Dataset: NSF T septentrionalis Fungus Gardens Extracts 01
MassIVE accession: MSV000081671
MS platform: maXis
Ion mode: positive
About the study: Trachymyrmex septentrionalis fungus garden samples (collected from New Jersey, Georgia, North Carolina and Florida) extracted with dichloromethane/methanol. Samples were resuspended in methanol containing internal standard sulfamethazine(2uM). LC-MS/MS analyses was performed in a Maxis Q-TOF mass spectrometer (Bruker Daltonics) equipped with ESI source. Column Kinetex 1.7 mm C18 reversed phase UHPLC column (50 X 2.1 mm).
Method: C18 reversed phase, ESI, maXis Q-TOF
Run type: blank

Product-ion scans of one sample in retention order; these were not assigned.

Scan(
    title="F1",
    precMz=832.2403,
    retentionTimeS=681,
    peak_list=[
    (225.0415, 15),
    (239.0941, 29),
    (281.0504, 21),
    (299.0612, 65),
    (355.0685, 100),
    (356.0716, 33),
    (357.0657, 28),
    (359.0261, 23),
    (415.0354, 32),
    (429.0853, 17)
]
)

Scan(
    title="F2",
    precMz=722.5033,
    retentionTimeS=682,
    peak_list=[
    (327.0785, 26),
    (495.2620, 97),
    (551.3254, 100),
    (579.3553, 42),
    (607.3904, 85),
    (608.4020, 33),
    (663.4625, 26),
    (685.4268, 64),
    (705.4932, 60),
    (706.5046, 27)
]
)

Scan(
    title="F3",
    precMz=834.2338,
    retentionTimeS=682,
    peak_list=[
    (225.0414, 15),
    (239.0938, 27),
    (281.0510, 14),
    (285.0112, 17),
    (299.0618, 52),
    (355.0695, 100),
    (356.0710, 34),
    (357.0710, 18),
    (359.0280, 18),
    (415.0364, 16)
]
)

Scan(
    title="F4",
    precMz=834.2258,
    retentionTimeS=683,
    peak_list=[
    (223.0636, 19),
    (225.0435, 13),
    (285.0076, 14),
    (299.0606, 46),
    (300.0627, 12),
    (355.0682, 100),
    (356.0717, 29),
    (357.0674, 23),
    (359.0284, 28),
    (429.0888, 16)
]
)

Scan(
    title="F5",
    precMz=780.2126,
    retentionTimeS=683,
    peak_list=[
    (285.0085, 20),
    (299.0594, 24),
    (301.0605, 18),
    (355.0698, 66),
    (356.0702, 52),
    (357.0665, 100),
    (358.0646, 24),
    (359.0236, 19),
    (361.0252, 18),
    (780.2126, 53)
]
)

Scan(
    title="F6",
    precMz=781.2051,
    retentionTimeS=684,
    peak_list=[
    (300.0617, 16),
    (301.0607, 26),
    (355.0703, 23),
    (356.0640, 20),
    (357.0662, 34),
    (358.0705, 44),
    (360.0258, 16),
    (362.0242, 17),
    (779.2014, 100),
    (781.2131, 56)
]
)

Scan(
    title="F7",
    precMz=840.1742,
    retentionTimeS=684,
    peak_list=[
    (299.0600, 88),
    (300.0662, 67),
    (355.0638, 71),
    (356.0717, 36),
    (357.0694, 88),
    (358.0665, 37),
    (779.2067, 84),
    (780.2015, 100),
    (781.2080, 44),
    (840.1751, 59)
]
)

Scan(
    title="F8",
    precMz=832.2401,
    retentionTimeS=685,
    peak_list=[
    (239.0951, 24),
    (281.0512, 15),
    (299.0615, 56),
    (300.0615, 15),
    (355.0693, 100),
    (356.0703, 28),
    (359.0280, 32),
    (373.0774, 14),
    (415.0375, 22),
    (429.0865, 15)
]
)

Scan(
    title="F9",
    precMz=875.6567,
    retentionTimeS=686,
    peak_list=[
    (287.0977, 4),
    (296.0872, 4),
    (356.0722, 3),
    (371.0923, 3),
    (764.5340, 4),
    (821.0112, 4),
    (872.2177, 15),
    (873.2192, 19),
    (873.6386, 17),
    (875.6522, 100)
]
)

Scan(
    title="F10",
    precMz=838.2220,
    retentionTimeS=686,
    peak_list=[
    (239.1004, 45),
    (299.0612, 84),
    (300.0648, 48),
    (301.0651, 48),
    (355.0661, 91),
    (356.0671, 70),
    (357.0670, 100),
    (359.0311, 69),
    (373.1006, 41),
    (429.0854, 41)
]
)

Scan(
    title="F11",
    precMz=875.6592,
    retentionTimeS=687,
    peak_list=[
    (278.9836, 3),
    (335.8706, 3),
    (670.9780, 3),
    (728.4819, 3),
    (822.2196, 3),
    (871.7601, 3),
    (872.2148, 3),
    (873.2223, 5),
    (873.6378, 19),
    (875.6541, 100)
]
)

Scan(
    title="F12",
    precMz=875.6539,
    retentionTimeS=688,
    peak_list=[
    (224.0235, 4),
    (295.0810, 4),
    (314.0931, 3),
    (324.9913, 3),
    (645.0742, 4),
    (727.4516, 4),
    (763.5035, 5),
    (873.6453, 16),
    (874.1035, 3),
    (875.6586, 100)
]
)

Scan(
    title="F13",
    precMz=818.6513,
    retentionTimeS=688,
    peak_list=[
    (223.0670, 11),
    (419.0006, 14),
    (485.3398, 15),
    (550.4075, 32),
    (660.5105, 12),
    (662.5245, 27),
    (706.5228, 39),
    (707.5373, 12),
    (759.5198, 13),
    (818.6489, 100)
]
)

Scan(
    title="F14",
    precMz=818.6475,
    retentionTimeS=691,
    peak_list=[
    (392.2802, 7),
    (550.4121, 7),
    (576.3866, 4),
    (660.5198, 4),
    (661.5189, 6),
    (662.5421, 13),
    (663.5468, 6),
    (706.5240, 23),
    (707.5290, 9),
    (818.6512, 100)
]
)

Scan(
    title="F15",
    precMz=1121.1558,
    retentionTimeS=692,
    peak_list=[
    (1003.2440, 100),
    (1004.2403, 78),
    (1005.2347, 72),
    (1006.2428, 39),
    (1007.2350, 19),
    (1008.2556, 8),
    (1091.2111, 4)
]
)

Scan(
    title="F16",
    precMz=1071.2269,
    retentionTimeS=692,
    peak_list=[
    (507.0931, 25),
    (541.1230, 67),
    (542.1192, 48),
    (543.1140, 31),
    (615.1375, 26),
    (1003.2372, 100),
    (1004.2480, 69),
    (1005.2455, 64),
    (1006.2396, 30),
    (1009.2403, 26)
]
)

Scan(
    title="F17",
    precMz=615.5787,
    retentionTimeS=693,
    peak_list=[
    (246.0081, 8),
    (286.0093, 15),
    (287.0078, 10),
    (300.0592, 10),
    (355.0677, 24),
    (357.0712, 9),
    (358.0753, 14),
    (559.5299, 11),
    (613.5765, 9),
    (615.5761, 100)
]
)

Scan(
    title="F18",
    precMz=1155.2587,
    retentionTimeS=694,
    peak_list=[
    (223.0616, 39),
    (224.0666, 32),
    (281.0514, 27),
    (300.0620, 24),
    (355.0691, 38),
    (357.0735, 24),
    (371.0936, 24),
    (430.0837, 22),
    (1153.2708, 71),
    (1155.2711, 100)
]
)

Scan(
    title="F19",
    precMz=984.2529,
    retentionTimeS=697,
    peak_list=[
    (299.0616, 100),
    (341.0206, 32),
    (355.0677, 74),
    (356.0662, 33),
    (357.0731, 41),
    (359.0320, 40),
    (360.0322, 24),
    (371.1013, 30),
    (429.0872, 28),
    (431.0858, 24)
]
)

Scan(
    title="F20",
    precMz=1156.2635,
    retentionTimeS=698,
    peak_list=[
    (223.0662, 8),
    (299.0613, 7),
    (355.0732, 9),
    (357.0698, 6),
    (373.1009, 8),
    (429.0909, 8),
    (433.0962, 12),
    (1153.2672, 77),
    (1154.2600, 100),
    (1156.2654, 79)
]
)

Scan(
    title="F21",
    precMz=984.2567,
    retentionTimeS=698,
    peak_list=[
    (281.0483, 15),
    (299.0617, 38),
    (355.0698, 100),
    (356.0655, 46),
    (357.0740, 28),
    (359.0347, 18),
    (371.1044, 44),
    (373.0844, 16),
    (429.0916, 22),
    (759.1442, 16)
]
)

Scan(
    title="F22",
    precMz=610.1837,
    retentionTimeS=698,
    peak_list=[
    (221.0842, 32),
    (239.0921, 57),
    (266.9994, 37),
    (281.0498, 25),
    (285.0108, 73),
    (299.0616, 48),
    (355.0712, 100),
    (356.0721, 88),
    (400.9930, 35),
    (418.9973, 43)
]
)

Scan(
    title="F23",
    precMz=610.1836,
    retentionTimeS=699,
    peak_list=[
    (221.0830, 16),
    (239.0925, 54),
    (267.0002, 23),
    (281.0535, 25),
    (285.0082, 45),
    (299.0650, 68),
    (303.0194, 19),
    (355.0711, 100),
    (356.0722, 33),
    (418.9968, 24)
]
)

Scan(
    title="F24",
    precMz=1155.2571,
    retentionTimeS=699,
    peak_list=[
    (223.0669, 11),
    (299.0577, 12),
    (355.0701, 16),
    (356.0687, 22),
    (357.0659, 31),
    (429.0872, 17),
    (430.0882, 11),
    (432.0905, 11),
    (1153.2614, 92),
    (1155.2572, 100)
]
)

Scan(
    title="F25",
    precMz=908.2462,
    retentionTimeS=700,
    peak_list=[
    (221.0860, 23),
    (239.0938, 26),
    (299.0616, 47),
    (341.0202, 21),
    (355.0679, 100),
    (356.0689, 30),
    (359.0277, 39),
    (371.1051, 21),
    (429.0933, 56),
    (430.0884, 24)
]
)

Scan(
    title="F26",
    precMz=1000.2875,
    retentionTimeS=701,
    peak_list=[
    (341.0189, 24),
    (355.0674, 100),
    (356.0684, 39),
    (357.0715, 20),
    (359.0258, 61),
    (371.1026, 34),
    (373.0771, 31),
    (429.0901, 69),
    (430.0883, 28),
    (445.1340, 20)
]
)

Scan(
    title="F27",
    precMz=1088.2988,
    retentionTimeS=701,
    peak_list=[
    (237.0775, 100),
    (238.0758, 16),
    (281.0502, 18),
    (299.0616, 29),
    (355.0757, 59),
    (356.0673, 20),
    (359.0291, 18),
    (371.1008, 49),
    (430.0877, 26),
    (503.1069, 18)
]
)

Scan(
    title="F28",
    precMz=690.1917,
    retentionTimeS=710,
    peak_list=[
    (355.0697, 40),
    (356.0695, 38),
    (357.0659, 60),
    (360.0268, 53),
    (361.0245, 80),
    (362.0225, 56),
    (430.0876, 56),
    (431.0839, 73),
    (432.0831, 100),
    (433.0836, 45)
]
)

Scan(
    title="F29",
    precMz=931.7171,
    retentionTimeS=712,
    peak_list=[
    (227.0387, 14),
    (263.9868, 15),
    (356.0882, 14),
    (359.0693, 14),
    (487.3107, 15),
    (683.9810, 15),
    (792.5127, 17),
    (929.2141, 17),
    (929.6788, 15),
    (931.7184, 100)
]
)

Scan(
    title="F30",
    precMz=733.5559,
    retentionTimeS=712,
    peak_list=[
    (300.0681, 13),
    (380.2536, 16),
    (477.3306, 24),
    (505.3508, 26),
    (506.3695, 16),
    (506.4792, 12),
    (523.4711, 14),
    (672.6823, 15),
    (730.8304, 12),
    (733.5494, 100)
]
)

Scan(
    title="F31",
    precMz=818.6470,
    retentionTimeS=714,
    peak_list=[
    (306.1354, 4),
    (418.2716, 3),
    (464.2611, 2),
    (482.2833, 2),
    (530.3798, 3),
    (594.4008, 5),
    (662.5359, 4),
    (706.5224, 21),
    (707.5296, 13),
    (818.6472, 100)
]
)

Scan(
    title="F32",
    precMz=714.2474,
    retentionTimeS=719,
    peak_list=[
    (223.0623, 9),
    (225.0423, 5),
    (237.0784, 100),
    (238.0808, 16),
    (239.0762, 12),
    (255.0940, 4)
]
)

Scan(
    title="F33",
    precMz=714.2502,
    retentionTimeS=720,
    peak_list=[
    (237.0788, 100),
    (238.0791, 20),
    (239.0773, 11),
    (299.0580, 4),
    (311.0968, 5)
]
)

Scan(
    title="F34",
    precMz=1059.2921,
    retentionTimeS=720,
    peak_list=[
    (299.0610, 46),
    (355.0692, 100),
    (356.0764, 18),
    (357.0628, 22),
    (359.0302, 16),
    (371.0952, 18),
    (372.1037, 16),
    (373.0767, 16),
    (429.0923, 43),
    (445.1158, 26)
]
)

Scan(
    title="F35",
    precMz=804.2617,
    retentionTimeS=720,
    peak_list=[
    (223.0639, 5),
    (237.0791, 100),
    (238.0801, 22),
    (239.0776, 11),
    (311.0976, 9)
]
)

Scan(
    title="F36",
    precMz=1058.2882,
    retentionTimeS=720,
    peak_list=[
    (223.0638, 28),
    (299.0615, 28),
    (355.0685, 100),
    (356.0760, 25),
    (357.0633, 20),
    (359.0281, 33),
    (372.1006, 20),
    (373.0934, 20),
    (429.0867, 43),
    (430.0919, 20)
]
)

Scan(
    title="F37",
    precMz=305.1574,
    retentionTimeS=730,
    peak_list=[
    (192.8594, 14),
    (202.8741, 10),
    (228.9011, 8),
    (231.1228, 9),
    (246.1111, 10),
    (263.1429, 11),
    (265.0467, 10),
    (277.1409, 12),
    (288.1376, 9),
    (305.1572, 100)
]
)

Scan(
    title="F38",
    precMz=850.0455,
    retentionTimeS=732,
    peak_list=[
    (415.0070, 7),
    (523.4798, 11),
    (543.9466, 7),
    (554.6874, 7),
    (632.2259, 7),
    (635.3981, 11),
    (680.9257, 6),
    (716.1701, 7),
    (808.0007, 100),
    (808.9892, 12)
]
)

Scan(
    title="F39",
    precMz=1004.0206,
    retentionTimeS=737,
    peak_list=[
    (406.2965, 16),
    (554.0232, 14),
    (679.2853, 15),
    (707.2142, 16),
    (772.7488, 18),
    (774.7896, 25),
    (884.4080, 14),
    (922.0156, 22),
    (943.9966, 100),
    (998.4904, 14)
]
)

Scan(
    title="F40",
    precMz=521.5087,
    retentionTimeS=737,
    peak_list=[
    (214.9180, 51),
    (259.9359, 38),
    (360.8967, 46),
    (395.4824, 100),
    (404.4920, 48),
    (424.4712, 82),
    (430.2745, 40),
    (442.4807, 84),
    (489.4898, 42),
    (507.4959, 68)
]
)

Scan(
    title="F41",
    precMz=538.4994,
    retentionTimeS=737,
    peak_list=[
    (281.0549, 70),
    (340.8667, 70),
    (392.8916, 88),
    (395.4870, 100),
    (395.9960, 74),
    (442.4826, 79),
    (449.7217, 71),
    (463.2742, 78),
    (465.3009, 77),
    (489.2150, 100)
]
)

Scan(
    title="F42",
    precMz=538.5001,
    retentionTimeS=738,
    peak_list=[
    (214.9229, 78),
    (266.8438, 93),
    (312.1908, 81),
    (356.7766, 100),
    (395.4769, 84),
    (424.4855, 68),
    (431.7244, 81),
    (480.4878, 89),
    (505.8646, 68),
    (523.2027, 81)
]
)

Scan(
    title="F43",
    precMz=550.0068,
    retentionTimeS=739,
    peak_list=[
    (188.9175, 83),
    (202.9601, 85),
    (268.7804, 91),
    (424.4496, 81),
    (425.0522, 93),
    (439.6625, 100),
    (441.5080, 90),
    (448.8979, 83),
    (455.2206, 98),
    (455.2713, 77)
]
)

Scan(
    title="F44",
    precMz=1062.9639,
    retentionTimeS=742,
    peak_list=[
    (731.2094, 25),
    (851.1616, 26),
    (922.0157, 41),
    (922.9968, 27),
    (977.9427, 71),
    (995.9421, 46),
    (1005.9498, 27),
    (1021.9291, 100),
    (1039.9396, 76),
    (1040.9491, 23)
]
)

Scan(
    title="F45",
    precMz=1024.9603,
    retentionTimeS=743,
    peak_list=[
    (821.4139, 16),
    (922.0096, 13),
    (985.9553, 25),
    (1001.9392, 100),
    (1002.9278, 16),
    (1003.9367, 53),
    (1005.9648, 20),
    (1011.9489, 13),
    (1013.9434, 13),
    (1024.9720, 13)
]
)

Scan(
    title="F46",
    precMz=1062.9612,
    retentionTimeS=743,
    peak_list=[
    (230.8961, 22),
    (347.2993, 18),
    (817.1932, 25),
    (922.0203, 32),
    (977.9294, 21),
    (995.9589, 71),
    (1005.9588, 42),
    (1021.9456, 65),
    (1039.9421, 100),
    (1040.9468, 26)
]
)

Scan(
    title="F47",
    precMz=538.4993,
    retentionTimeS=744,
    peak_list=[
    (297.0626, 100),
    (332.9795, 81),
    (339.2639, 80),
    (363.9684, 85),
    (395.4780, 77),
    (399.0803, 84),
    (399.6592, 78),
    (431.8169, 94),
    (453.9410, 96),
    (498.5045, 77)
]
)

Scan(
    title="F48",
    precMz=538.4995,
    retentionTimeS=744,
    peak_list=[
    (302.8215, 100),
    (343.8020, 80),
    (351.7936, 78),
    (367.9797, 72),
    (378.7411, 75),
    (387.7687, 77),
    (424.4726, 80),
    (424.9997, 83),
    (475.1080, 92),
    (490.6952, 71)
]
)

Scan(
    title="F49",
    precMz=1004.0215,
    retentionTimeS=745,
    peak_list=[
    (230.9009, 6),
    (732.5897, 9),
    (799.7228, 6),
    (829.9774, 6),
    (864.4647, 7),
    (872.8132, 6),
    (922.0211, 8),
    (943.9861, 100),
    (944.9899, 11),
    (945.0313, 10)
]
)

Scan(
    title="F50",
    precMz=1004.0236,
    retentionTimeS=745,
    peak_list=[
    (435.0671, 5),
    (515.1754, 5),
    (601.9616, 5),
    (705.1548, 5),
    (782.5881, 6),
    (797.4703, 5),
    (885.1922, 5),
    (922.0059, 10),
    (943.9888, 100),
    (944.9960, 26)
]
)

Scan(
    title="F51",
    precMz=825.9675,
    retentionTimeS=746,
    peak_list=[
    (186.8976, 10),
    (286.8467, 19),
    (316.7916, 13),
    (634.6592, 17),
    (654.2700, 13),
    (656.6462, 16),
    (677.6395, 11),
    (822.0096, 12),
    (823.0085, 18),
    (825.9637, 100)
]
)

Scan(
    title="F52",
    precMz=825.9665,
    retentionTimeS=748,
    peak_list=[
    (248.8948, 12),
    (470.1899, 15),
    (486.6625, 14),
    (631.8863, 11),
    (654.3753, 11),
    (695.2532, 14),
    (696.2346, 12),
    (714.2083, 11),
    (732.0087, 13),
    (825.9677, 100)
]
)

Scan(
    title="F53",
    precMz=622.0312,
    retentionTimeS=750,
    peak_list=[
    (333.1605, 9),
    (395.7621, 11),
    (424.7824, 9),
    (454.8169, 9),
    (460.3105, 13),
    (461.7583, 20),
    (477.9908, 16),
    (541.4402, 10),
    (558.0072, 12),
    (622.0283, 100)
]
)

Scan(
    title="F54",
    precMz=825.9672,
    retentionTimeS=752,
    peak_list=[
    (388.9325, 13),
    (504.2528, 15),
    (542.7095, 11),
    (618.8823, 14),
    (642.6928, 14),
    (648.3214, 12),
    (658.8212, 10),
    (741.6289, 14),
    (822.0038, 20),
    (825.9658, 100)
]
)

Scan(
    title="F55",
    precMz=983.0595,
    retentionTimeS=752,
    peak_list=[
    (356.0639, 14),
    (440.8410, 14),
    (563.2866, 15),
    (643.6463, 30),
    (725.0395, 15),
    (730.0383, 19),
    (756.8501, 15),
    (921.9982, 100),
    (923.0155, 49),
    (951.9811, 15)
]
)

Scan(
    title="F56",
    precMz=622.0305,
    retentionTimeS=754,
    peak_list=[
    (244.8139, 12),
    (330.0217, 12),
    (353.8600, 20),
    (365.8929, 14),
    (391.9800, 15),
    (436.0096, 16),
    (455.9848, 20),
    (544.8086, 14),
    (558.2753, 13),
    (622.0283, 100)
]
)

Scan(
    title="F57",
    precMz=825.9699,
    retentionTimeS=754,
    peak_list=[
    (281.0181, 12),
    (461.3590, 12),
    (506.0625, 13),
    (638.7499, 16),
    (642.6359, 13),
    (656.6376, 13),
    (660.4385, 13),
    (705.6389, 12),
    (714.6803, 13),
    (825.9667, 100)
]
)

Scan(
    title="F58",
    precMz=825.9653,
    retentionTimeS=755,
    peak_list=[
    (244.9521, 16),
    (464.8165, 12),
    (473.2854, 17),
    (552.5266, 12),
    (561.9205, 11),
    (666.9590, 14),
    (690.9067, 14),
    (702.7399, 11),
    (823.0307, 11),
    (825.9642, 100)
]
)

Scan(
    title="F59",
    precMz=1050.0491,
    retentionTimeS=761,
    peak_list=[
    (415.0006, 12),
    (714.6732, 11),
    (922.0046, 100),
    (923.0165, 19),
    (1005.9681, 11),
    (1011.9227, 12),
    (1012.9394, 12),
    (1028.9191, 11),
    (1029.9094, 20),
    (1047.9253, 26)
]
)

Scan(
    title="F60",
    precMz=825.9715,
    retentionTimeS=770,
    peak_list=[
    (347.1335, 13),
    (480.8918, 11),
    (484.0245, 19),
    (551.2681, 16),
    (553.9421, 10),
    (601.9368, 10),
    (695.9749, 10),
    (821.9944, 30),
    (822.2706, 14),
    (825.9617, 100)
]
)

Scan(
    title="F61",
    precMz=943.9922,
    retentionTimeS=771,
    peak_list=[
    (386.4718, 5),
    (424.4734, 11),
    (498.4970, 5),
    (574.9504, 5),
    (686.8200, 5),
    (705.7407, 8),
    (737.8049, 5),
    (902.0087, 8),
    (903.0158, 5),
    (943.9885, 100)
]
)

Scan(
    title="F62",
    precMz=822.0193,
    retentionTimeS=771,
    peak_list=[
    (476.9748, 32),
    (519.8360, 33),
    (578.0604, 32),
    (596.8862, 33),
    (617.2995, 37),
    (625.1014, 34),
    (642.8911, 33),
    (658.6985, 26),
    (742.7816, 24),
    (822.0154, 100)
]
)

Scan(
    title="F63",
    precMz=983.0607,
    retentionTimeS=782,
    peak_list=[
    (376.9048, 13),
    (698.9301, 9),
    (720.7800, 9),
    (731.7742, 10),
    (789.9694, 9),
    (922.0095, 100),
    (923.0031, 13),
    (923.0400, 13),
    (943.9954, 22),
    (944.0773, 14)
]
)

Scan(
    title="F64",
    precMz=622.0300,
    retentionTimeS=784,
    peak_list=[
    (307.0956, 11),
    (314.9112, 13),
    (320.2158, 9),
    (370.9665, 14),
    (383.3439, 19),
    (393.9958, 16),
    (396.8714, 9),
    (436.9400, 12),
    (472.8170, 12),
    (622.0321, 100)
]
)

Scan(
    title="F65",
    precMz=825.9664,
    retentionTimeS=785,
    peak_list=[
    (286.0193, 10),
    (450.8977, 8),
    (520.7916, 7),
    (531.7419, 6),
    (539.1727, 7),
    (632.8942, 7),
    (661.6957, 7),
    (677.6867, 9),
    (822.0156, 9),
    (825.9638, 100)
]
)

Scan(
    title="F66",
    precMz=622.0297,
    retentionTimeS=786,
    peak_list=[
    (301.1406, 15),
    (334.0504, 13),
    (351.8755, 11),
    (358.9786, 11),
    (381.3147, 10),
    (455.8560, 11),
    (533.9224, 12),
    (539.9983, 21),
    (558.0156, 11),
    (622.0317, 100)
]
)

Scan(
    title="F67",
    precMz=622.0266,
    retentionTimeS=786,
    peak_list=[
    (343.8322, 18),
    (347.9483, 16),
    (398.9268, 16),
    (406.7431, 11),
    (440.1791, 21),
    (458.8986, 20),
    (462.9487, 14),
    (540.0004, 28),
    (546.7999, 13),
    (622.0345, 100)
]
)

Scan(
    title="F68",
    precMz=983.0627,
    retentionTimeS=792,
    peak_list=[
    (282.0467, 13),
    (303.1713, 13),
    (449.0605, 22),
    (621.1915, 12),
    (693.9533, 14),
    (732.2957, 16),
    (814.6204, 13),
    (922.0156, 100),
    (923.0123, 63),
    (943.9910, 22)
]
)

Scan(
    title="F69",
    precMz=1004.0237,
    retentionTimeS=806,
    peak_list=[
    (470.4093, 5),
    (511.4984, 6),
    (674.8656, 4),
    (922.0200, 6),
    (943.9897, 100),
    (944.0717, 11),
    (945.0015, 10)
]
)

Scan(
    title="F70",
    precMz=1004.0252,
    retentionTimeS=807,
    peak_list=[
    (220.1782, 6),
    (233.0852, 6),
    (402.4034, 8),
    (473.8677, 6),
    (514.1267, 6),
    (662.6768, 6),
    (758.3187, 6),
    (943.9940, 100),
    (944.2640, 7),
    (944.9961, 19)
]
)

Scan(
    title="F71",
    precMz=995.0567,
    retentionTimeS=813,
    peak_list=[
    (277.0285, 20),
    (337.0987, 15),
    (407.0579, 19),
    (634.8241, 14),
    (790.0004, 13),
    (822.5240, 11),
    (896.1100, 17),
    (922.0087, 100),
    (963.9407, 12),
    (992.8479, 13)
]
)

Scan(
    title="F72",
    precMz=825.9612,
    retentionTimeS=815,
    peak_list=[
    (481.8406, 17),
    (546.7578, 16),
    (605.2866, 21),
    (632.9719, 18),
    (656.6928, 18),
    (682.7496, 26),
    (690.9890, 16),
    (696.8006, 14),
    (784.0207, 15),
    (825.9703, 100)
]
)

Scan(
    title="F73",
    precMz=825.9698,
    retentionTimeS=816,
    peak_list=[
    (263.0131, 13),
    (357.9298, 15),
    (464.8839, 10),
    (469.9214, 7),
    (561.9638, 8),
    (575.9371, 9),
    (679.0591, 7),
    (692.9833, 9),
    (693.9421, 10),
    (825.9629, 100)
]
)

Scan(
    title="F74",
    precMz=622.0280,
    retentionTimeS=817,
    peak_list=[
    (235.0133, 16),
    (320.9673, 14),
    (321.2178, 15),
    (329.9605, 14),
    (443.8084, 13),
    (450.9029, 15),
    (477.9900, 28),
    (486.8114, 14),
    (540.0079, 31),
    (622.0303, 100)
]
)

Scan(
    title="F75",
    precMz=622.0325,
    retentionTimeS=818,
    peak_list=[
    (325.1553, 8),
    (364.1151, 10),
    (385.0431, 10),
    (440.8795, 7),
    (518.8076, 7),
    (531.1373, 6),
    (540.0048, 13),
    (558.0193, 14),
    (585.1500, 7),
    (622.0358, 100)
]
)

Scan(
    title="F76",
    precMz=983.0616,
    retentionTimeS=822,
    peak_list=[
    (337.1017, 10),
    (522.0086, 9),
    (591.8698, 9),
    (612.7473, 9),
    (663.0450, 9),
    (839.7721, 17),
    (880.9982, 13),
    (922.0062, 100),
    (923.0203, 35),
    (923.9964, 20)
]
)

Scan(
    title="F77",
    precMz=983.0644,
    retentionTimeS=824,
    peak_list=[
    (244.1073, 13),
    (416.7991, 18),
    (466.9683, 20),
    (482.8705, 12),
    (824.6943, 12),
    (858.6945, 12),
    (922.0113, 100),
    (923.2496, 15),
    (924.0003, 12),
    (943.9816, 21)
]
)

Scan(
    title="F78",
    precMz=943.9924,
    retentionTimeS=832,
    peak_list=[
    (208.8855, 3),
    (413.2708, 4),
    (448.9710, 4),
    (653.0383, 4),
    (664.7388, 5),
    (752.6306, 4),
    (778.7332, 4),
    (820.6262, 3),
    (902.0126, 5),
    (943.9960, 100)
]
)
